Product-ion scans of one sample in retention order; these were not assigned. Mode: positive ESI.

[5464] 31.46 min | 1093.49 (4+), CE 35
1031.72	11
1051.45	11
1053.27	15
1055.38	16
1056.14	12
1057.32	21
1060.10	52
1064.54	43
1364.02	9
1374.91	10
1375.80	19
1380.63	13
1381.33	61
1407.16	11
1412.87	27
1413.74	12
1418.57	100
1419.30	82

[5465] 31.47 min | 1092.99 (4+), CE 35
1028.91	6
1031.76	11
1048.69	7
1051.22	7
1053.02	19
1055.61	24
1057.44	13
1059.93	40
1064.30	49
1347.09	6
1363.75	7
1374.93	19
1375.54	6
1381.01	53
1412.51	14
1413.30	17
1418.35	68
1418.97	100

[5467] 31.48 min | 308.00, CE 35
174.98	2
201.86	12
207.93	3
208.84	4
243.96	43
244.95	6
265.90	35
279.86	74
280.87	2
290.07	5
307.87	100

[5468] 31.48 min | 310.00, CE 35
113.97	3
201.97	4
203.85	7
207.89	2
208.99	3
243.92	13
245.21	2
245.89	25
247.01	3
267.81	38
281.89	87
292.11	6
309.90	100

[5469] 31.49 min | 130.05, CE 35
83.79	24
101.86	1
129.80	100

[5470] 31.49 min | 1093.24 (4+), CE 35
1031.78	8
1036.15	4
1051.21	6
1053.29	9
1055.73	22
1057.42	21
1060.11	41
1064.23	31
1064.95	10
1364.13	7
1369.33	5
1375.25	13
1380.92	31
1381.81	11
1412.59	15
1413.47	13
1418.11	10
1418.95	100

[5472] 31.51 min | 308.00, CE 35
174.75	2
179.91	2
201.83	11
207.89	4
209.04	4
243.89	43
244.91	5
265.87	30
279.87	74
280.97	2
290.04	7
291.00	2
307.89	100

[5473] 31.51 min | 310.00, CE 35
113.92	2
201.89	3
203.81	7
207.97	2
208.97	2
243.90	15
244.94	2
245.92	26
246.88	5
267.84	32
282.00	71
291.94	5
309.89	100

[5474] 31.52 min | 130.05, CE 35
83.80	23
101.89	1
111.85	1
129.82	100

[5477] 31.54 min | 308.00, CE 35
174.87	1
201.93	11
207.96	3
209.00	3
222.86	2
243.86	40
244.97	6
265.86	31
279.86	71
280.93	2
290.11	3
307.88	100

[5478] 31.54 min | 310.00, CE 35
113.95	2
202.00	3
203.88	8
207.97	2
208.98	3
239.74	2
243.98	14
245.86	26
247.02	3
267.87	38
281.94	79
292.04	5
309.82	100

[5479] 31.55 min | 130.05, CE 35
83.80	22
101.92	1
129.82	100

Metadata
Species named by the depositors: Solanum lycopersicum
MS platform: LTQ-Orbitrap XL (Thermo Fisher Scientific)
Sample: tissue: fruit; organism: Solanum lycopersicum; isolate: KTP001
Title: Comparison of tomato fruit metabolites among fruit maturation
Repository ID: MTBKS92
